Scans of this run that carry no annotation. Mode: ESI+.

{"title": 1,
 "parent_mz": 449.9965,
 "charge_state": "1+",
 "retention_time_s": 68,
 "peak_list": [[265.039,100.0],[221.049,53.8],[449.996,23.4],[59.060,22.9],[264.030,10.0],[432.138,6.6],[188.069,5.1],[220.040,4.6],[432.090,4.1]]}

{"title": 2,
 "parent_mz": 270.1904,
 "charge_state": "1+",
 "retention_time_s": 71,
 "peak_list": [[252.082,100.0],[252.122,82.2],[210.112,71.8],[224.090,67.1],[101.059,63.5],[252.158,63.4],[234.075,61.3],[89.059,61.1],[208.095,60.7],[252.048,57.0],[234.038,53.0],[225.130,43.1],[167.184,36.9],[167.080,33.3]]}

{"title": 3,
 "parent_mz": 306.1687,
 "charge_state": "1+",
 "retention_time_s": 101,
 "peak_list": [[289.117,100.0],[289.080,14.9],[261.124,14.8],[245.127,11.0],[290.100,9.4],[279.103,8.3],[263.137,8.2],[279.130,8.0],[271.105,7.9],[261.084,6.7],[289.150,6.3],[247.107,4.7],[243.112,4.6],[185.136,4.4]]}

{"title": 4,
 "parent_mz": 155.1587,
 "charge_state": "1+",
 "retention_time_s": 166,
 "peak_list": [[155.158,100.0],[121.097,72.2],[92.060,25.0],[91.054,15.6]]}

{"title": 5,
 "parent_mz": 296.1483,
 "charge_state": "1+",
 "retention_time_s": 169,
 "peak_list": [[296.150,100.0],[250.142,27.6],[165.090,11.8],[238.106,10.9],[191.106,8.7],[149.095,6.3],[223.132,5.0],[208.132,4.5],[192.100,3.9],[254.137,3.4],[251.146,2.7],[250.109,2.7],[232.132,2.4],[278.101,1.8]]}

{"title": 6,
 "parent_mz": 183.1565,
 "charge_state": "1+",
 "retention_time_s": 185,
 "peak_list": [[165.146,100.0],[183.156,8.7],[155.084,3.9]]}

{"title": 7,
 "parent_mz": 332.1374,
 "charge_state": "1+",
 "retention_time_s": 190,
 "peak_list": [[332.183,100.0],[332.219,49.7],[332.147,20.5],[332.109,8.1],[331.203,3.0],[331.164,2.9],[331.052,0.6],[331.132,0.6]]}

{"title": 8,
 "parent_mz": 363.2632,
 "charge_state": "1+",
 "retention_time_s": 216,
 "peak_list": [[363.262,100.0],[346.127,0.7]]}

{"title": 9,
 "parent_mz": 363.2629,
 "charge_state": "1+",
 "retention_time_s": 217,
 "peak_list": [[363.262,100.0],[346.129,1.8],[346.168,1.1],[332.113,0.9],[318.135,0.8],[345.142,0.6],[346.201,0.6]]}

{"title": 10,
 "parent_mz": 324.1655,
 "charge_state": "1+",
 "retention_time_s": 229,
 "peak_list": [[324.166,100.0],[306.131,11.6],[306.095,8.9],[306.204,5.1],[278.137,4.7],[291.981,4.3],[292.115,4.0],[264.122,3.3],[306.168,2.9],[260.126,2.5],[194.117,2.4],[278.099,2.4],[264.083,2.2],[288.118,2.1]]}

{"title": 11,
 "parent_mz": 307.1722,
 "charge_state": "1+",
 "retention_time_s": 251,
 "peak_list": [[185.135,100.0],[307.171,72.8],[186.139,8.5]]}

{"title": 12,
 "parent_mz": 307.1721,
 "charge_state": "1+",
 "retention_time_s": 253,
 "peak_list": [[185.135,100.0],[307.172,75.5],[186.139,7.9]]}

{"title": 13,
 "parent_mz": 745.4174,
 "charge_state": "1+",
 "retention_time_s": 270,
 "peak_list": [[745.415,100.0]]}

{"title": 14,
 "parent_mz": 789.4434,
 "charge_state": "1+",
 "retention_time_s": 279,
 "peak_list": [[789.440,100.0],[789.620,2.9],[789.563,2.8]]}

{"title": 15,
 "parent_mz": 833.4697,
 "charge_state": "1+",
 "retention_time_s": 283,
 "peak_list": [[833.466,100.0],[833.663,3.0],[833.600,2.9]]}

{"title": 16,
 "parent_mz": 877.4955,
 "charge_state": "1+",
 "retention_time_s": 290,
 "peak_list": [[877.491,100.0]]}

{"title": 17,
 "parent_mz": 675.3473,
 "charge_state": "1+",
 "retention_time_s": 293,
 "peak_list": [[675.344,100.0],[601.344,27.7],[176.106,26.6],[602.347,9.8],[177.110,3.4],[234.111,3.2],[206.116,2.8],[603.344,0.9]]}

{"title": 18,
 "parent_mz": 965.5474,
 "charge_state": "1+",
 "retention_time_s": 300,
 "peak_list": [[965.543,100.0],[965.789,3.4]]}

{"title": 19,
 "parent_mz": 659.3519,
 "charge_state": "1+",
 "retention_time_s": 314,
 "peak_list": [[659.350,100.0],[585.350,21.6],[176.106,16.8],[206.118,3.0]]}

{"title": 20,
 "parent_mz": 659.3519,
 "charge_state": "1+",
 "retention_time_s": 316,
 "peak_list": [[659.350,100.0],[176.106,19.9],[585.349,19.8],[586.353,5.9],[234.111,3.4],[206.117,2.9],[177.112,1.6],[187.096,0.8],[266.927,0.7]]}

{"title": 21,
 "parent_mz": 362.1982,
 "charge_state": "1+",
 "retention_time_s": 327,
 "peak_list": [[298.200,100.0],[280.189,11.5],[192.068,9.9],[210.078,8.9],[110.059,7.3],[344.186,5.3],[118.049,5.0]]}

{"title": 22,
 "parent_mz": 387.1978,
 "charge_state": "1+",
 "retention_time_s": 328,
 "peak_list": [[387.192,100.0],[369.166,5.8],[341.172,5.2],[327.156,4.1],[323.161,3.8],[341.136,3.1],[369.129,2.8],[281.152,2.4],[295.130,2.3],[351.156,2.3],[355.119,2.2],[327.121,2.1],[369.204,2.1],[323.125,1.9]]}

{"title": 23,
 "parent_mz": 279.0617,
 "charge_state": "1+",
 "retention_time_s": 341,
 "peak_list": [[279.061,100.0],[222.999,26.2],[241.009,4.4],[219.100,1.3],[261.146,1.2],[233.114,1.2],[219.136,1.1],[247.058,0.9],[233.150,0.8]]}

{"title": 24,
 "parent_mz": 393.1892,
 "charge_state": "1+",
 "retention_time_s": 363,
 "peak_list": [[393.193,100.0],[375.180,17.6],[315.158,14.0],[361.123,12.1],[349.160,11.9],[347.185,11.4],[329.173,11.4],[357.167,10.8],[361.163,10.2],[333.169,9.4],[287.128,8.3],[287.159,7.8],[315.122,7.5],[255.136,7.4]]}

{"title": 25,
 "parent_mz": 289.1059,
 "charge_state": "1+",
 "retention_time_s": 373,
 "peak_list": [[163.038,100.0],[211.074,34.0],[229.085,33.3],[271.168,19.9],[83.048,19.3],[201.090,19.0],[261.125,17.5],[257.079,17.1],[183.080,14.9],[159.043,14.0],[243.136,13.9],[229.120,13.3],[239.068,12.3],[271.131,12.0]]}

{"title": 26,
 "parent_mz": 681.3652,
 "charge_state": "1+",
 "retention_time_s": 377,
 "peak_list": [[681.370,100.0],[156.101,11.3],[155.106,6.4],[93.069,6.1],[195.099,5.5],[212.120,4.3],[530.912,4.2],[197.826,4.2],[252.883,4.1],[528.929,4.0],[587.091,4.0],[508.213,4.0],[54.085,3.9],[234.938,3.9]]}

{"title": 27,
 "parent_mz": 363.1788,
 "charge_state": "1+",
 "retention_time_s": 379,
 "peak_list": [[363.175,100.0],[345.166,20.0],[317.172,12.5],[299.161,12.2],[303.157,9.0],[285.146,8.5],[331.151,7.2],[327.156,7.1],[257.152,6.1],[271.168,5.8],[271.131,5.5],[331.113,5.5],[303.121,5.4],[345.131,4.9]]}

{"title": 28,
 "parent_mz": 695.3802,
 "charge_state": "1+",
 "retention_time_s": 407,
 "peak_list": [[695.383,100.0],[494.280,9.0],[316.851,6.6],[107.085,6.5],[231.062,6.5],[173.095,6.4],[143.085,6.1],[149.095,5.9],[221.118,5.8],[161.956,5.8],[203.105,5.7],[148.916,5.7],[78.913,5.7],[157.101,5.7]]}

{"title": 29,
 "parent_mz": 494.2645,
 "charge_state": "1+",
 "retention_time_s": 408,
 "peak_list": [[96.078,100.0],[96.084,38.0],[396.288,31.4],[494.265,28.1],[378.277,15.1],[397.291,7.4],[95.046,5.6],[97.081,5.1],[476.253,4.2],[379.281,3.6],[283.204,3.3],[205.158,3.3],[302.246,3.1],[136.072,3.0]]}

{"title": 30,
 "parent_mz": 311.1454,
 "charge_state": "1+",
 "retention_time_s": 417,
 "peak_list": [[311.143,100.0],[283.168,4.3],[251.107,4.0],[237.130,3.6],[265.159,3.4],[293.152,3.3],[251.145,3.0],[269.152,2.9],[265.120,2.8],[293.113,2.6],[209.117,2.5],[237.111,2.3],[283.133,2.3],[265.086,2.3]]}

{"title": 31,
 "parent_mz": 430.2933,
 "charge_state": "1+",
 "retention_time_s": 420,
 "peak_list": [[430.289,100.0],[96.080,83.3],[112.075,71.4],[95.048,14.1],[109.064,13.9],[126.091,13.5],[121.064,11.1],[336.251,10.3],[192.101,9.9],[133.040,9.4],[93.069,9.1],[109.100,8.9],[121.101,8.8],[142.086,8.7]]}

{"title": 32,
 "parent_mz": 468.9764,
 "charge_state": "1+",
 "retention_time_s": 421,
 "peak_list": [[468.975,100.0],[174.067,13.5],[169.012,6.5],[175.074,5.7],[186.015,1.9],[326.949,1.2],[342.071,1.1],[300.970,1.1],[324.061,0.6],[176.078,0.6]]}

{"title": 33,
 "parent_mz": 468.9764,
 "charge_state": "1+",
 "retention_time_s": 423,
 "peak_list": [[468.975,100.0],[174.067,12.1],[169.012,5.5],[175.074,5.2],[186.015,1.6],[342.072,1.3],[326.949,1.1],[300.970,1.0],[324.061,0.6],[176.078,0.5]]}

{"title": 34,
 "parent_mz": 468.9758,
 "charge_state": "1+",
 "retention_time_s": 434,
 "peak_list": [[468.975,100.0],[174.066,11.0],[169.012,4.9],[175.074,4.3],[186.015,1.4],[326.949,1.2],[342.070,1.1],[300.970,0.9],[324.061,0.6]]}

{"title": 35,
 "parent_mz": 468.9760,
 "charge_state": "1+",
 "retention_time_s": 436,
 "peak_list": [[468.975,100.0],[174.066,10.8],[169.012,4.9],[175.074,4.7],[186.015,1.4],[326.949,1.2],[342.071,1.1],[300.970,1.0],[327.047,0.5],[324.061,0.5]]}

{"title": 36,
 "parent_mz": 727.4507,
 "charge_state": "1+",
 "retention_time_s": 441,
 "peak_list": [[727.448,100.0],[709.436,17.2],[184.072,6.0],[710.439,5.9],[691.417,2.1],[692.418,1.8],[206.153,1.2],[504.988,0.9],[193.007,0.9],[650.380,0.9],[79.039,0.8],[186.138,0.8],[108.977,0.8],[161.094,0.8]]}

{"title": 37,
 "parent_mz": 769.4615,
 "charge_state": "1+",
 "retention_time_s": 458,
 "peak_list": [[769.459,100.0],[709.438,39.0],[691.428,9.7],[710.434,7.2],[751.435,4.2],[440.845,1.9],[546.758,1.5],[184.072,1.4],[502.968,1.4],[743.072,1.4],[693.168,1.3],[371.312,1.3],[393.661,1.3],[409.833,1.3]]}

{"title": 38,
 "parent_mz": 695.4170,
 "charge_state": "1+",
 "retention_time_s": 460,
 "peak_list": [[695.420,100.0],[184.073,7.1],[207.134,5.1],[106.050,3.6],[139.903,3.4],[58.984,3.4],[659.387,3.4],[147.163,3.3],[127.117,3.2],[268.334,3.1],[158.186,3.1],[69.892,3.1],[61.008,2.7]]}

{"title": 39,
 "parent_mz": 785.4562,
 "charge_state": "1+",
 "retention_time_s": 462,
 "peak_list": [[785.453,100.0],[725.432,66.2],[726.434,37.7],[707.421,24.2],[708.426,15.3],[767.438,13.0],[768.447,8.4],[689.410,8.1],[690.415,5.0],[184.072,3.3],[671.393,2.8],[672.398,2.6],[112.111,2.1]]}

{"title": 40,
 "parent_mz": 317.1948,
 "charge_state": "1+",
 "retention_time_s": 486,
 "peak_list": [[256.253,100.0],[255.250,31.6],[300.278,20.0],[299.163,19.3],[271.168,14.5],[254.246,14.5],[299.199,12.7],[257.153,12.0],[253.157,8.5],[231.137,6.0],[243.136,5.8],[201.127,5.2],[229.121,5.2],[285.146,5.1]]}

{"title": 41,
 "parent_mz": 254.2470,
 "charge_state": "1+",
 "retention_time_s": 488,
 "peak_list": [[254.246,100.0],[182.014,2.9],[158.014,1.3],[206.013,0.5],[172.030,0.5]]}

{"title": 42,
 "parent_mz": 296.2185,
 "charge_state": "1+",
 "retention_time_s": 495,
 "peak_list": [[296.218,100.0],[264.191,1.7]]}

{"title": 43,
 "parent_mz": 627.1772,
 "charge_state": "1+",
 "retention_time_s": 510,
 "peak_list": [[102.938,100.0],[403.362,93.2],[161.095,88.4],[124.917,78.9],[109.065,77.9],[243.216,74.8],[133.101,71.2],[241.843,69.4],[58.955,66.5],[233.078,66.4],[481.536,65.7],[567.254,65.6],[509.281,63.2],[68.003,63.0]]}

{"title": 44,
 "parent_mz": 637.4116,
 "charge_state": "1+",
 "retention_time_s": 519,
 "peak_list": [[637.403,100.0],[521.325,11.2],[218.101,10.6],[158.081,8.8],[184.072,8.2],[219.104,6.9],[539.949,5.0],[479.776,5.0],[345.130,5.0],[278.298,4.7],[224.223,4.6],[121.101,4.6],[92.974,4.4],[109.063,4.4]]}

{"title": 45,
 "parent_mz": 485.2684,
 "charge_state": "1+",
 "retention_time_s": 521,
 "peak_list": [[285.241,100.0],[139.015,19.7],[213.051,7.2],[405.238,5.2],[295.132,5.2],[185.153,3.1]]}

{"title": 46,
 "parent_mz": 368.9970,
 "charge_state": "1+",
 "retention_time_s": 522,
 "peak_list": [[241.085,100.0],[223.074,48.1],[242.091,42.0],[227.069,40.2],[195.079,11.7],[187.038,10.7],[224.080,10.3],[199.074,6.3],[181.064,5.5],[368.996,4.9],[228.072,4.3],[243.096,3.9]]}

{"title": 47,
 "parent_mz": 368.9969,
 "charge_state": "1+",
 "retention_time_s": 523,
 "peak_list": [[241.085,100.0],[223.074,44.9],[227.069,37.9],[242.092,34.7],[195.079,10.9],[187.038,9.5],[224.081,6.5],[368.996,6.1],[199.074,5.8],[181.064,4.8]]}

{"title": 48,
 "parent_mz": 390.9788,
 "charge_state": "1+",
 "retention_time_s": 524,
 "peak_list": [[263.066,100.0],[209.019,59.0],[241.084,50.3],[390.978,37.7],[264.074,33.6],[223.074,33.3],[195.079,8.9],[149.022,8.7],[383.998,8.5],[359.181,6.1],[199.073,6.0],[203.105,5.7],[123.079,4.7],[311.251,4.2]]}

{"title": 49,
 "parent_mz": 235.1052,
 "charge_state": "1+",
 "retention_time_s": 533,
 "peak_list": [[235.105,100.0],[151.038,48.9],[111.053,18.4],[152.041,2.3]]}

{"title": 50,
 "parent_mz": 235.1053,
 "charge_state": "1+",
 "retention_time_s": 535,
 "peak_list": [[235.105,100.0],[151.038,45.5],[111.053,17.6]]}

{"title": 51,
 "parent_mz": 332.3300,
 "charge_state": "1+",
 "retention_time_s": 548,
 "peak_list": [[332.332,100.0],[119.085,40.5],[136.111,15.3],[212.236,11.9],[240.267,6.4],[91.053,5.3],[214.252,1.9],[156.174,1.3]]}

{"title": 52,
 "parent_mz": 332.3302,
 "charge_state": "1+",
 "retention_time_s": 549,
 "peak_list": [[119.085,100.0],[136.111,27.7],[212.236,25.2],[240.267,16.5],[156.174,10.3],[91.054,10.1],[184.205,9.6],[100.075,8.5],[214.251,4.1],[186.220,3.9],[158.189,3.7],[101.078,3.3]]}

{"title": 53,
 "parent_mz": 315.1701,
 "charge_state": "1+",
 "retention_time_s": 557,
 "peak_list": [[315.170,100.0],[170.085,74.6],[154.108,42.4],[171.088,5.9],[186.164,3.5],[155.111,3.2],[116.973,2.3]]}

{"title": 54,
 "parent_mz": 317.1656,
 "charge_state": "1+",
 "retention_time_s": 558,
 "peak_list": [[317.167,100.0],[172.080,53.6],[154.108,34.7],[170.085,12.8],[171.088,4.7],[186.164,3.3],[156.114,3.2],[155.111,3.1],[153.101,1.7],[183.081,1.7]]}

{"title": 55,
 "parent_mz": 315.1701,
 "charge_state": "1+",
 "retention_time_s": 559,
 "peak_list": [[315.169,100.0],[170.085,59.7],[154.108,33.5],[283.112,4.1],[186.164,3.1],[251.057,2.3],[181.085,2.1],[114.960,2.0],[116.973,2.0]]}

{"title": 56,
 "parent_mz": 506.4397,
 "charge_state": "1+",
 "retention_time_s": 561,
 "peak_list": [[506.445,100.0],[370.365,9.6],[414.391,7.9],[254.158,3.4],[371.370,1.7],[415.394,1.7],[488.426,1.6],[89.059,1.1],[148.096,0.8],[100.075,0.8],[250.163,0.7],[133.085,0.7],[400.372,0.6],[384.379,0.6]]}

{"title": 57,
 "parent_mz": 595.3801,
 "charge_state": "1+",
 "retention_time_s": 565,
 "peak_list": [[595.379,100.0],[184.072,22.9],[463.301,0.9]]}

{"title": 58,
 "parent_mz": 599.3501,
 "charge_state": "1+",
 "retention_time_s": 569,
 "peak_list": [[365.227,100.0],[412.228,71.4],[505.346,67.3],[552.347,58.3],[599.344,32.9],[343.186,28.1],[187.056,20.8],[225.108,18.8],[123.116,18.2],[507.323,5.4],[194.091,5.2],[83.085,3.7],[554.323,3.6],[439.222,3.5]]}

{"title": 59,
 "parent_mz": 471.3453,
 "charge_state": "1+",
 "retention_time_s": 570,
 "peak_list": [[471.348,100.0],[125.095,13.7],[135.116,11.5],[153.126,10.3],[425.341,6.7],[97.100,6.4],[235.168,6.2],[109.100,5.9],[107.084,5.9],[95.085,5.9],[203.127,5.0],[121.100,4.8],[153.090,4.3],[453.334,4.3]]}

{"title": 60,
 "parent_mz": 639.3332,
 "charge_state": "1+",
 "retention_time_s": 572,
 "peak_list": [[437.212,100.0],[639.325,95.8],[465.243,56.3],[225.109,38.8],[451.228,29.2],[213.111,8.0],[203.127,7.6],[211.093,7.3],[197.078,6.7],[438.217,6.2],[184.072,5.0],[443.262,4.9],[466.244,4.0],[125.096,3.7]]}

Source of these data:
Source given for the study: environmental samples
Acquired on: LTQ Orbitrap Elite
Study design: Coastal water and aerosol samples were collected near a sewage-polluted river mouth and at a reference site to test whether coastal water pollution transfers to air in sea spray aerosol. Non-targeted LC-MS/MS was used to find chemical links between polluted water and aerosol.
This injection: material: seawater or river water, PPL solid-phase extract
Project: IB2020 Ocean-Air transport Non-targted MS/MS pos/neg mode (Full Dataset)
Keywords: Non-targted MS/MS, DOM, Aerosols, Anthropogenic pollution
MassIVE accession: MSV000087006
